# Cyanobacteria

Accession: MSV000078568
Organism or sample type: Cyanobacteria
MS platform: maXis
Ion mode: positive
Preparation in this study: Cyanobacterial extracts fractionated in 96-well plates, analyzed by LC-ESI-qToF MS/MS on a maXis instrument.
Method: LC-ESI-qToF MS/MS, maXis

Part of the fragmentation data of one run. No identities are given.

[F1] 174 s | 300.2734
m/z (Th)	94.0376	101.0624	140.1425	147.1133	153.0356	162.9734	165.1311	193.0814	197.9797	223.0977	225.0336	227.1794	237.0431	239.2361	244.7255	257.2449	263.1314	264.2362	275.2156	292.7624	298.1272	298.1576
Abund	443	538	1000	425	453	670	443	453	528	802	623	472	453	613	519	755	434	500	576	623	538	491

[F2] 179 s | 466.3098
m/z (Th)	156.8981	165.1274	168.1240	183.0887	213.1665	251.0362	251.1354	295.0891	319.2420	337.2525	338.2540	339.2625	352.0345	372.0821	412.2847	413.2880	430.2947	431.2968	448.3071	449.3088	460.1734	464.2600
Abund	75	63	69	66	69	65	70	65	69	194	86	93	70	65	1000	376	593	343	107	93	65	65

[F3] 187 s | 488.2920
m/z (Th)	68.0328	128.0688	138.0310	219.1454	293.1570	324.1639	332.9304	342.7860	346.1550	387.1706	402.6868	404.2300	408.4629	413.2643	414.2666	432.3009	443.8778	452.1814	470.2918	471.2892	485.2835	488.2989
Abund	23	20	20	21	24	27	22	22	22	23	21	23	26	122	25	21	22	25	108	62	20	1000

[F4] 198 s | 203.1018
m/z (Th)	115.9713	115.9970	121.1039	125.1550	131.0871	136.0805	147.0839	151.0050	161.0991	162.0579	162.9709	164.0885	168.0283	170.0182	171.0422	178.1214	179.0870	180.9858	181.0715	182.9781	196.9750	203.1047
Abund	44	47	58	59	52	44	52	46	47	53	73	61	49	45	47	48	58	70	57	55	49	1000

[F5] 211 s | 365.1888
m/z (Th)	119.0849	129.0753	135.0430	173.9885	201.0943	205.0838	207.0995	208.1029	261.1466	262.1431	289.1443	292.1260	301.1442	306.1800	319.1537	319.2016	320.1525	331.1851	347.1848	363.1725	363.2165	365.1915
Abund	84	74	86	63	82	124	1000	122	222	110	88	65	113	67	323	72	95	81	84	140	116	152

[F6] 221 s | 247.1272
m/z (Th)	88.0167	101.0042	110.9765	125.0216	137.0623	137.1135	139.1041	148.0682	151.0450	154.0811	169.0000	184.0514	191.1087	192.0674	204.0847	205.0788	214.1156	218.0419	227.1071	239.0141	245.0828	247.1308
Abund	44	42	44	62	43	44	44	43	47	45	54	54	70	45	46	55	47	47	47	51	151	1000

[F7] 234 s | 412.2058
m/z (Th)	137.0598	142.0086	145.0704	155.0831	156.0911	191.1127	193.9059	211.1110	232.1071	235.1467	243.1021	276.9477	315.1570	319.2072	333.3405	343.1063	345.1676	352.7738	365.1801	382.1345	409.2531	412.2116
Abund	64	82	65	65	74	62	68	88	64	62	65	75	65	85	71	77	72	94	77	64	68	1000

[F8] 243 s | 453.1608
m/z (Th)	120.0905	133.0629	161.0966	166.0861	187.1124	188.1102	220.1039	251.0661	265.0936	291.1938	295.2051	300.9161	306.1591	323.2326	330.1903	341.2472	347.0441	347.1924	349.1980	419.2613	451.2674	453.1671
Abund	75	82	75	66	77	66	68	68	61	72	89	89	89	73	68	79	70	82	72	80	66	1000

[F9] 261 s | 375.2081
m/z (Th)	91.0583	142.1039	181.0882	182.0857	183.0943	189.0883	193.0854	198.0916	207.1003	215.1218	223.1385	229.1201	233.1166	245.1178	261.1445	288.1706	317.1790	329.1745	330.1734	331.1478	357.1983	373.1985
Abund	213	235	252	444	239	296	1000	230	426	239	226	487	322	261	348	926	326	743	387	248	348	296

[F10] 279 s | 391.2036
m/z (Th)	123.0520	167.0676	181.0822	187.0723	193.0848	194.0885	195.0975	205.0842	206.0887	207.1007	211.0917	221.1134	232.1002	233.1155	234.1175	245.1166	246.1228	287.1602	328.1652	345.1673	346.1698	357.2057
Abund	36	30	57	30	1000	141	31	37	30	30	30	32	45	206	36	116	37	215	31	271	69	73

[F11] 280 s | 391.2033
m/z (Th)	175.0721	181.0856	192.1134	193.0838	194.0868	199.0713	205.0838	207.0988	221.1101	233.1151	237.1066	245.1155	246.1135	247.1275	287.1614	327.1505	345.1652	346.1703	357.2065	358.2122	389.2264	391.2085
Abund	49	47	40	1000	152	76	52	49	43	371	33	240	34	43	205	41	333	127	97	61	33	237

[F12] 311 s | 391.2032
m/z (Th)	135.0441	181.0840	193.0822	194.0874	205.0861	206.0895	207.1177	232.1453	233.1156	245.1154	247.1279	248.1353	273.1472	287.1632	302.1878	305.1329	327.1601	345.1676	357.2036	358.2096	389.2306	391.2064
Abund	175	175	397	164	386	156	182	330	832	300	438	185	472	175	219	306	182	1000	673	294	306	346

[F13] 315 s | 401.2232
m/z (Th)	167.0696	177.0881	179.0698	195.0991	207.0994	218.1315	229.1187	255.1741	259.1278	260.1391	263.1289	269.1455	274.1598	275.1623	313.1754	314.1886	315.1613	315.1885	355.1866	356.1956	383.2203	399.2134
Abund	158	148	271	144	369	137	185	221	458	213	148	142	206	148	142	344	231	190	1000	144	227	233

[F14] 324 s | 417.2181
m/z (Th)	136.0943	158.0683	171.1176	177.0853	194.0905	207.0963	219.0988	220.1046	235.0942	245.1148	246.1174	247.1308	259.1385	313.1743	315.1921	317.2045	353.0951	371.1803	383.2154	398.0306	399.2219	417.2210
Abund	70	152	64	111	87	100	1000	168	68	478	92	71	83	80	64	129	68	93	104	69	102	129

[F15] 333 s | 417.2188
m/z (Th)	178.0960	179.0690	180.0733	181.0806	199.0741	203.1047	205.0847	218.1257	219.0999	220.1045	245.1154	246.1168	259.1306	260.1313	285.1451	313.1779	314.1876	353.1681	371.1825	372.1881	383.2184	417.2242
Abund	130	705	103	97	187	101	142	100	1000	161	924	111	686	164	158	293	129	91	996	301	135	397

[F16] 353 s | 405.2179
m/z (Th)	175.0720	205.0858	205.1211	206.1275	207.0992	221.1129	222.1172	236.1334	245.1135	247.1305	249.1460	261.1485	275.1598	287.1627	288.1666	291.1539	301.1371	319.1506	320.1539	359.1848	371.2188	372.2235
Abund	125	213	162	155	152	214	128	132	136	229	140	189	118	1000	197	112	133	694	156	190	531	330

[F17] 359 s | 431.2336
m/z (Th)	107.0470	169.0136	199.1492	200.1107	221.0767	221.1152	223.1174	226.9493	233.1153	234.1194	245.1153	271.1719	289.1902	303.1487	327.1950	333.2211	347.1371	371.2264	387.1774	388.2131	429.2541	431.2390
Abund	80	81	78	77	116	92	127	81	1000	168	325	81	126	83	84	87	124	89	89	92	86	314

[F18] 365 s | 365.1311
m/z (Th)	93.0747	95.0727	133.0398	137.1016	141.0695	147.1176	176.9332	188.0855	192.1112	207.1051	219.1035	224.1409	227.1036	251.1429	287.0376	289.1694	307.2254	317.2379	329.1817	332.1930	363.2543	365.1348
Abund	69	95	76	86	105	69	69	81	76	72	82	81	72	70	70	67	67	70	93	90	105	1000

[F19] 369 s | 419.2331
m/z (Th)	199.0728	205.0842	219.1003	221.1161	222.1184	235.1285	245.1138	259.1283	261.1460	262.1504	275.1611	276.1661	285.1425	291.1213	315.1948	331.1516	333.1712	373.1970	383.2193	384.2221	385.2346	417.2263
Abund	159	202	512	409	158	180	404	272	1000	236	371	152	225	327	163	217	396	420	471	144	283	221

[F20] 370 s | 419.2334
m/z (Th)	178.0947	193.0799	194.0904	219.0978	220.1035	220.1402	221.1151	223.0976	233.1162	245.1136	246.1227	247.1318	259.1316	261.1459	262.1483	273.1482	275.1610	331.1570	333.1646	373.1958	383.2180	384.2252
Abund	198	163	172	1000	201	237	366	164	205	173	228	193	178	911	178	211	271	175	356	327	594	188

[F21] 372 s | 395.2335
m/z (Th)	110.0341	133.0678	193.0807	194.1279	207.1011	223.1297	233.1149	233.1507	235.1315	236.1315	249.1488	250.1460	251.1362	261.1476	305.1376	307.1548	315.1898	319.1527	361.2345	362.2379	377.2287	391.2413
Abund	121	124	121	121	302	113	118	116	1000	112	312	134	128	152	106	372	109	199	698	173	157	158

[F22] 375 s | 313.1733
m/z (Th)	103.0487	109.0634	129.0753	137.0948	144.0893	151.0792	157.1091	161.1370	165.1269	171.1022	187.1095	189.0915	193.9559	215.1039	228.1880	235.0945	249.1479	265.1817	271.1664	275.0994	285.1695	311.1653
Abund	301	548	295	322	315	295	377	315	1000	288	439	288	301	301	363	301	295	301	432	356	301	487

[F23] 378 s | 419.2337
m/z (Th)	123.0401	167.0696	175.0738	178.0944	179.0678	209.1158	219.1006	220.1056	221.1125	233.1165	246.1308	247.1313	261.1472	273.1486	287.1618	293.1364	331.1522	332.1551	333.1701	369.2509	383.2160	385.2331
Abund	188	184	247	155	813	172	1000	185	149	138	119	155	319	358	669	115	669	212	114	114	154	178

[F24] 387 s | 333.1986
m/z (Th)	110.0348	131.0842	137.0554	159.0779	163.9358	171.1177	177.0894	179.1109	191.1049	192.1075	195.0954	196.1100	207.1088	232.1436	233.1472	247.1636	264.1348	273.1968	278.1471	291.1908	299.2041	331.1880
Abund	57	67	87	52	64	111	80	53	140	66	85	54	54	1000	138	69	93	83	76	76	56	55

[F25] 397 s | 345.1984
m/z (Th)	105.0689	121.0248	167.0983	185.0988	195.0972	199.1460	206.1281	207.0994	218.1281	219.0993	235.1331	245.1560	247.1323	248.1361	259.1343	287.1627	299.2001	303.1617	304.1947	305.6962	327.1920	343.2242
Abund	84	96	95	88	172	97	504	850	351	90	92	93	1000	209	108	205	85	90	131	81	98	446

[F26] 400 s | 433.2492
m/z (Th)	121.0252	193.0838	207.1002	208.1106	221.1156	226.9489	233.1146	234.1160	235.1306	247.1334	248.1319	249.1110	265.1042	275.1601	276.1636	287.1648	288.1274	333.2041	347.1818	397.2361	398.2454	431.2088
Abund	129	242	179	131	192	122	1000	217	173	145	97	97	106	488	119	282	97	161	137	289	101	120

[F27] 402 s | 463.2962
m/z (Th)	112.0568	125.0661	127.0572	134.0958	142.0800	155.0685	161.1295	168.8008	173.0579	175.1036	200.0993	203.9951	215.0931	216.0860	236.1609	262.0208	277.0772	289.1800	360.9141	377.1916	428.9636	460.9293
Abund	1000	915	762	644	932	695	644	745	678	966	627	762	729	797	695	729	830	729	745	627	983	762

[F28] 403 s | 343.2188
m/z (Th)	113.0599	117.0708	143.0830	178.1014	185.0979	190.1414	192.1116	207.1004	213.0424	214.0167	219.1042	220.1071	229.1182	246.1583	247.1336	251.1467	281.2409	287.1597	301.1029	302.1122	303.1614	326.0985
Abund	310	544	525	310	323	335	475	1000	316	342	652	475	373	931	557	310	399	557	677	310	456	335

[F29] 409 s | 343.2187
m/z (Th)	93.0749	120.0536	133.0952	135.0472	147.1132	175.0774	179.0690	185.1018	195.0860	205.1596	206.0986	206.1283	207.0999	246.1567	247.1309	248.1434	287.1699	299.2115	326.3430	341.1632	341.2469	341.2700
Abund	396	472	415	406	415	415	434	500	509	415	595	660	896	462	406	453	963	415	406	595	566	1000

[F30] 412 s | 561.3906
m/z (Th)	204.0489	224.1440	249.1316	250.1442	263.1333	267.8161	271.3225	275.1323	281.1370	303.2130	304.1772	356.9206	379.2066	426.2248	477.2621	479.4822	559.1902	559.2582	559.3314	559.3653	561.3948
Abund	87	78	78	78	76	81	83	83	87	83	112	83	104	102	81	78	91	68	74	74	1000

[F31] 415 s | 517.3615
m/z (Th)	185.1241	203.0061	229.0448	248.1171	270.3160	324.2771	331.1844	336.1215	374.7578	403.2604	436.1603	500.2966
Abund	960	780	700	1000	740	820	900	780	700	780	720	540

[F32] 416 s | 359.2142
m/z (Th)	137.0560	191.1077	192.1115	195.1023	205.1165	206.1251	231.1361	232.1382	235.1278	236.1307	271.1690	272.1746	273.1784	274.1794	279.1887	289.1753	304.1633	305.1681	313.1765	357.2031	359.2182
Abund	26	44	43	38	40	57	445	88	59	23	27	1000	98	25	25	54	29	29	28	27	266

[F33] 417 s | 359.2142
m/z (Th)	191.1043	192.1110	195.0984	205.1211	206.1265	218.1271	231.1360	232.1402	235.1304	271.1671	272.1755	273.1785	274.1835	289.1772	304.1648	313.1752	341.2090	359.2191
Abund	28	74	28	38	25	43	579	70	39	41	1000	212	35	106	49	72	30	272

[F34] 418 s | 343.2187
m/z (Th)	117.0691	133.1086	147.1140	165.0921	173.1047	174.9795	202.0322	207.0907	219.0802	219.1037	252.9060	287.1657	293.1360	297.1937	341.2082	341.2417	341.2727
Abund	108	164	133	158	133	118	145	118	155	108	130	118	115	158	1000	136	111

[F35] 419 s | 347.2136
m/z (Th)	118.0338	137.9677	145.1000	153.0549	205.1160	215.0979	221.1119	245.1547	246.1583	247.1674	263.1681	270.3136	278.1505	287.1675	301.2544	312.1714	318.1853	318.6877	345.1650	345.2349	345.2610	347.2159
Abund	90	95	101	99	126	95	90	86	1000	120	137	90	185	97	94	95	99	151	149	134	195	183

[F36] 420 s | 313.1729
m/z (Th)	82.9328	85.1056	91.0657	109.1015	135.1210	149.1308	155.0807	161.1016	183.1370	188.0993	213.1205	223.1529	228.1278	239.1308	245.0270	247.0313	253.2533	265.0482	279.1748	297.1061	311.2051	311.2538
Abund	634	620	592	704	563	648	521	676	620	620	549	704	718	605	577	535	746	563	549	535	563	1000

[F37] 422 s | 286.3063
m/z (Th)	107.9652	115.0536	133.0990	141.0676	145.1017	167.0880	169.1028	200.9081	201.1254	204.8857	211.1493	219.1217	226.0223	226.1420	229.1611	246.9062	247.1719	268.3017
Abund	308	333	475	333	508	342	317	383	342	292	300	325	342	292	717	317	1000	400

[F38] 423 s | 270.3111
m/z (Th)	141.0687	159.1146	183.1128	199.1685	209.1412	231.1017	237.1725	251.0960	251.1275	251.1969	255.2038	264.7211
Abund	537	390	463	368	484	442	1000	379	463	474	295	432

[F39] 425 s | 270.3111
m/z (Th)	129.0639	148.0219	149.1379	169.0721	179.0869	183.1099	185.1020	191.1029	193.1167	211.1462	223.0665	231.1431	237.1618	244.8648	245.8718	260.8651
Abund	718	578	620	493	761	634	437	690	605	1000	690	352	549	521	507	535

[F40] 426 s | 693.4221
m/z (Th)	191.1028	192.1118	231.1347	232.1441	233.1154	249.1462	261.1452	273.1452	274.1475	313.1767	341.2079	342.2146	357.2041	358.2090	359.2195	360.2225	361.2264
Abund	26	69	21	116	85	25	28	208	77	37	61	30	28	24	1000	163	21

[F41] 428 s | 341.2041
m/z (Th)	147.1152	157.1056	190.0889	195.0272	216.1091	225.0388	237.0699	249.1692	251.1430	255.1013	255.1299	256.2056	259.1674	272.1525	273.1502	281.1969	283.1696	291.2446	322.2455	339.0665	339.2094	339.3485
Abund	684	649	649	790	1000	702	649	930	667	667	807	702	684	737	755	667	755	878	737	720	649	790

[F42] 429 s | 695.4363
m/z (Th)	192.1146	193.0845	231.1329	232.1428	233.1135	233.1398	234.1156	273.1467	313.1730	341.2077	342.2123	359.2198	360.2229	361.2243	362.2295	693.4337
Abund	31	209	21	32	144	23	39	79	38	45	20	1000	178	30	20	21

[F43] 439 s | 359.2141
m/z (Th)	98.9919	173.0919	179.0648	181.0854	192.1141	193.0849	193.1200	211.1074	231.1367	232.1416	233.1160	272.1757	273.1455	288.9308	313.1772	313.2204	315.0442	318.2424	339.3770	341.2083	357.2398	359.2185
Abund	61	77	84	134	177	733	65	60	78	231	340	81	502	61	225	62	64	78	71	164	1000	497

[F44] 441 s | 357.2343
m/z (Th)	149.0969	189.0890	192.1107	193.0853	193.1183	220.9392	231.1388	232.1422	233.1145	234.1187	237.1531	261.1518	273.1472	274.1500	279.2018	288.9298	297.1785	313.1772	316.2079	331.2947	341.2105	342.2227
Abund	125	200	274	1000	177	195	170	571	514	172	122	125	678	135	127	212	175	317	122	172	267	137

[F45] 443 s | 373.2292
m/z (Th)	90.9820	206.1291	209.1141	219.1368	220.1441	244.7899	245.1511	246.1560	249.1470	285.1801	286.1914	287.1944	288.1894	293.2083	303.1894	313.0473	318.1877	327.1964	355.2253	370.2398	371.1645	371.2403
Abund	40	96	52	41	67	38	603	83	54	104	1000	248	90	68	100	37	88	71	42	93	88	66

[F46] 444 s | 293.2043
m/z (Th)	105.0830	131.0857	139.0736	149.1281	160.1353	162.8620	189.1569	193.1332	208.1030	217.2017	221.0791	227.1725	233.1512	234.1582	248.1521	250.1849	251.1687	265.1378	291.1526	291.1912	291.2447	293.2076
Abund	69	84	62	76	62	76	62	65	69	72	62	86	69	65	67	65	71	53	76	81	60	1000

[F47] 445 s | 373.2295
m/z (Th)	206.1265	245.1522	246.1557	249.1455	285.1851	286.1915	287.1937	293.2125	303.1935	318.1815	327.1945	331.1901	355.2243
Abund	40	471	52	32	54	1000	178	20	81	34	76	24	27

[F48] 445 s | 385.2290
m/z (Th)	138.0650	177.0912	178.0932	181.0824	217.1215	218.1244	231.1364	244.1462	257.1502	258.1559	262.1432	297.1814	298.1904	299.1960	303.2392	313.1759	315.1954	327.1881	339.1955	340.2001	367.2241	368.2307
Abund	60	66	56	87	51	55	68	65	333	119	52	113	1000	102	48	49	132	66	246	45	69	49

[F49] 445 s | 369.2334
m/z (Th)	105.0730	119.0936	129.0731	133.1019	169.1016	173.1328	197.0505	201.1169	219.1423	236.1272	238.0825	245.1504	257.1868	261.1503	263.1657	273.2012	286.1875	290.1521	312.6887	324.3178	325.8646	367.2274
Abund	441	468	459	342	405	450	351	432	423	369	405	1000	540	387	351	531	937	396	414	342	405	568

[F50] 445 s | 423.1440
m/z (Th)	117.0759	131.0387	138.0987	141.0261	145.1017	168.9818	168.9999	171.0059	174.9218	179.0365	255.1619	328.2402	343.2245	343.3536	344.2289	345.2402	346.2464	349.1162	387.7463	413.2393	413.2838	423.1496
Abund	34	32	36	29	29	51	29	28	29	30	35	29	1000	28	285	56	42	29	29	31	36	201

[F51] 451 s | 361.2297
m/z (Th)	69.0063	173.0914	191.1016	193.0822	195.0970	232.1436	233.1454	235.1316	236.1296	246.1602	247.1308	248.1770	264.1273	273.1818	274.1906	275.1590	275.1887	287.1609	303.2333	315.1912	343.2262	359.1797
Abund	89	143	125	90	155	1000	216	544	152	160	128	92	181	90	332	152	132	162	93	345	119	178

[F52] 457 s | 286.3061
m/z (Th)	118.9483	140.1154	175.0141	181.1575	220.9347	226.9032	239.1958	240.1572	245.1551	247.8895
Abund	557	514	557	571	1000	657	500	657	529	714

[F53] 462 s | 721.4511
m/z (Th)	143.0898	179.0649	194.0939	219.1020	233.1140	249.1105	253.1573	259.1300	273.1442	276.1266	302.2222	343.2254	344.2234	357.2361	361.2322	362.2338	367.2196	374.3067	383.2185	385.2340	386.2430	719.3986
Abund	81	286	83	86	149	114	81	176	185	81	85	98	102	90	717	175	105	88	100	1000	168	139

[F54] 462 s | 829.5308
m/z (Th)	108.0540	133.0650	160.1001	177.0868	200.9558	217.1261	233.9329	235.1400	245.1491	247.1605	257.1461	261.1456	277.8893	325.1782	327.1908	345.1982	377.0697	469.1910	489.2544	539.3654	573.3771	827.5214
Abund	438	420	447	688	465	509	438	455	643	482	848	429	438	429	768	679	563	714	571	482	553	1000

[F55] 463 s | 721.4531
m/z (Th)	121.1023	133.1270	161.1141	167.0749	175.1454	179.0673	180.0685	193.0862	218.1272	219.0992	249.1345	250.1251	259.1384	299.2194	300.1669	332.1023	355.2125	361.2328	367.2312	385.2327	386.2346	387.2521
Abund	68	90	70	70	74	306	73	65	76	128	70	82	107	105	66	74	71	420	104	1000	286	85

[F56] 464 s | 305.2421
m/z (Th)	123.1170	137.0993	147.1186	155.0459	155.0855	159.1199	161.1303	166.0756	171.1176	175.1462	199.1513	215.1792	217.1929	235.1670	237.1188	239.1749	241.1957	242.1966	257.1889	259.2063	260.2084	303.2305
Abund	263	186	292	208	197	201	288	201	343	975	245	405	270	394	230	274	278	438	551	1000	372	558

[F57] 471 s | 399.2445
m/z (Th)	191.1053	192.1142	195.0981	231.1360	232.1396	258.1648	271.1675	272.1770	275.1624	288.1691	311.1992	312.2053	313.2099	323.1983	329.2055	330.2105	341.2059	353.2090	354.2133	355.2139	381.2417	382.2458
Abund	207	99	135	118	189	199	814	204	135	107	101	967	343	101	481	131	160	1000	328	123	271	128

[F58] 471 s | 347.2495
m/z (Th)	109.1100	111.0479	119.0851	128.0599	133.1044	145.0707	145.1027	146.1106	162.1190	167.0907	183.1265	201.1680	207.1285	247.1286	281.1911	285.0388	299.2014	327.2317	328.2298	340.7220	345.2005	345.2400
Abund	394	394	605	321	379	299	358	343	321	365	445	307	343	299	409	474	540	416	379	314	452	1000

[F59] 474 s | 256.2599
m/z (Th)	99.0831	144.9892	157.0602	187.0038	195.9125	208.1438	213.9236	217.0210	223.1027	237.1899	240.2991	256.2632
Abund	74	74	48	56	59	56	72	56	48	49	55	1000

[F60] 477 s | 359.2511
m/z (Th)	117.0724	129.0694	137.0973	159.1180	169.1008	177.0880	185.1364	186.1055	193.0829	203.1406	213.1320	219.1432	221.1541	229.1247	263.1773	281.1877	299.2000	300.2059	317.2089	341.2464	343.2534	357.2430
Abund	288	298	255	285	322	261	301	230	242	383	233	255	255	264	298	494	1000	319	411	405	273	325
